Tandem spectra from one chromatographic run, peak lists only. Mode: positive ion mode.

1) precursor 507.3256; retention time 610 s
strong: 507.3288
weak: 159.1214, 171.0646, 235.9817, 245.9539, 252.9927, 259.9673, 261.8970, 275.0246, 276.0439, 421.2147, 422.2205, 449.2601, 462.0485

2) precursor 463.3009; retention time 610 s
strong: 463.3009
medium: 152.8900
weak: 156.0795, 167.0169, 170.9034, 182.0292, 220.0548, 260.9907, 273.1357, 293.2190, 301.1433, 344.8091, 377.2189, 419.1779

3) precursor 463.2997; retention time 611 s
strong: 463.3019
medium: 336.2662, 445.3043
weak: 186.1718, 191.1050, 198.0364, 256.9857, 282.1743, 295.2068, 307.9646, 313.2228, 327.1793, 377.1864, 385.1926

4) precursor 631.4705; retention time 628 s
strong: 327.2279
medium: 328.2306
weak: 181.0840, 210.9254, 244.9669, 302.2810, 319.2464, 325.2191, 326.2096, 329.2446, 353.2029, 421.1818, 425.8452, 569.1508

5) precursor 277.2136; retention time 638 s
strong: 149.0238
weak: 100.9919, 115.9634, 121.0320, 133.1043, 137.0966, 143.0847, 145.0234, 149.0468, 159.0664, 186.9458, 195.9109, 208.9986, 259.2119

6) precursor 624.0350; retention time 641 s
strong: 622.0283
weak: 327.2285, 475.9948, 477.9883, 540.0052, 558.0162

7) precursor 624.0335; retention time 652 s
strong: 622.0285
weak: 393.9689, 475.9963, 477.9885, 540.0067, 558.0172

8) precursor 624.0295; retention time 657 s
strong: 622.0281
weak: 540.0059

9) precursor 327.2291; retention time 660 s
strong: 327.2298
weak: 139.0047, 155.0194, 209.0388, 210.1352, 215.8909, 220.8668, 224.9543, 235.9088, 239.1807, 241.1615, 259.1831, 285.1409, 325.2133

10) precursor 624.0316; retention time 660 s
strong: 622.0305
weak: 393.9683, 415.9768, 477.9911, 540.0038, 558.0155

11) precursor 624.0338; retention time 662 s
strong: 622.0292
medium: 540.0054
weak: 393.9705, 415.9739, 475.9921, 477.9874, 558.0144

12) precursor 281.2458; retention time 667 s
strong: 149.0240
medium: 150.0304
weak: 109.1006, 172.1140, 174.0491, 175.0234, 178.1694, 183.1153, 185.1346, 205.1939, 224.1519, 251.0678, 253.1509, 279.2006

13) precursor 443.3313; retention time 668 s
strong: 443.3336
weak: 122.0715, 179.9596, 191.0008, 192.9093, 194.0401, 232.8655, 259.0870, 265.1305, 265.9241, 341.1871, 360.1618, 362.8452, 379.2666

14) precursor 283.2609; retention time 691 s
strong: 115.9639, 135.1153, 163.1472, 174.8642, 183.1174, 196.1223, 199.1468, 201.1265, 215.8869, 220.9051, 238.8794, 240.2735, 247.9314
medium: 65.0402

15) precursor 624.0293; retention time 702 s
strong: 622.0290
medium: 540.0067
weak: 455.9871, 475.9922, 477.9873, 558.0139, 624.0308

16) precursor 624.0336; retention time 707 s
strong: 622.0287
medium: 540.0063
weak: 393.9685, 475.9926, 477.9879, 558.0165

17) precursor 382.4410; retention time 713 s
strong: 382.4405
medium: 116.9816, 189.0066
weak: 100.9616, 156.9848, 184.9872, 203.0200, 229.9142, 248.0783, 262.1770, 311.1297, 319.1538, 325.1794, 353.7658

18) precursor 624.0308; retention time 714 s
strong: 622.0279
weak: 393.9692, 455.9828, 477.9901, 540.0048, 558.0159

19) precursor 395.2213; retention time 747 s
strong: 170.9949, 174.9905, 184.9855, 189.0057
medium: 145.0145, 156.9795, 157.0152, 158.9960, 173.0100, 176.9848, 181.0521, 185.0093, 199.0004, 199.0248

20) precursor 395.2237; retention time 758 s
strong: 158.9955, 170.9946, 173.0105, 174.9910, 189.0060
medium: 131.0018, 144.9924, 156.9779, 160.9897, 184.9865, 185.0105, 191.0023, 199.0012, 331.1776

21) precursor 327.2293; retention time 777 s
strong: 327.2298
medium: 215.8861, 228.8917, 325.2203
weak: 115.9648, 118.9687, 210.8861, 212.8797, 222.8655, 222.9071, 233.8985, 235.8965, 243.8857, 261.9003

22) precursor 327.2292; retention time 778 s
strong: 327.2283
medium: 210.8808, 215.8865, 230.8663
weak: 115.9650, 148.0891, 165.1120, 220.8691, 233.8999, 238.8810, 243.8839, 245.8749, 261.8943, 325.2119

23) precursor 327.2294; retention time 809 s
strong: 327.2288
medium: 284.2927, 325.2120
weak: 115.9640, 124.0849, 133.9772, 164.0664, 192.8735, 220.2115, 220.8672, 233.8995, 263.8957, 286.2766, 325.3259

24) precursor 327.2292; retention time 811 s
strong: 327.2298
medium: 233.8981
weak: 115.9646, 192.8784, 212.8786, 217.8874, 228.8917, 231.8757, 238.8787, 244.8831, 261.8922, 284.2942, 325.2082, 325.3236

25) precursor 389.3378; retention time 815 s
strong: 149.0242
medium: 150.0278
weak: 121.0307, 121.0984, 151.0305, 162.9075, 174.1437, 215.1118, 222.8743, 229.1947, 272.0924, 281.1854, 355.8556, 387.1698

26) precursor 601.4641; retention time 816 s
strong: 601.4645
medium: 599.4174
weak: 145.1073, 161.1364, 230.8045, 259.1127, 275.1602, 291.1198, 305.2363, 343.2427, 399.0559, 434.3663, 436.7392, 446.0478

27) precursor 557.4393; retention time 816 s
strong: 557.4376
weak: 101.0707, 184.8848, 197.0896, 201.1341, 203.0557, 251.0902, 282.9567, 302.8275, 365.2119, 536.6425, 537.4855, 554.5125, 555.4069

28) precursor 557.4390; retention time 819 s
strong: 557.4412
weak: 134.1085, 150.1012, 177.1232, 178.9559, 184.1841, 187.0710, 190.9021, 215.0565, 253.2145, 364.3578, 389.2103, 469.3244, 555.3787

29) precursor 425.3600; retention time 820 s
strong: 425.3604
weak: 98.9607, 156.9850, 158.9956, 174.9945, 186.9799, 189.0056, 200.0316, 230.9041, 237.9158, 293.1990, 341.2004, 359.2020, 380.1421

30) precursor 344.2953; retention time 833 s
strong: 344.2939
weak: 91.0556, 137.0919, 137.1385, 161.1237, 173.1326, 175.0708, 241.2077, 251.9097, 260.2177, 269.1591, 284.2018, 329.2734, 342.2549

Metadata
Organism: Homo sapiens
Mass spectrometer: maXis
Study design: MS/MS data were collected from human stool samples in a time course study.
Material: stool
Method: maXis instrument, MS/MS
Project: Human Stool Study from Human Stool
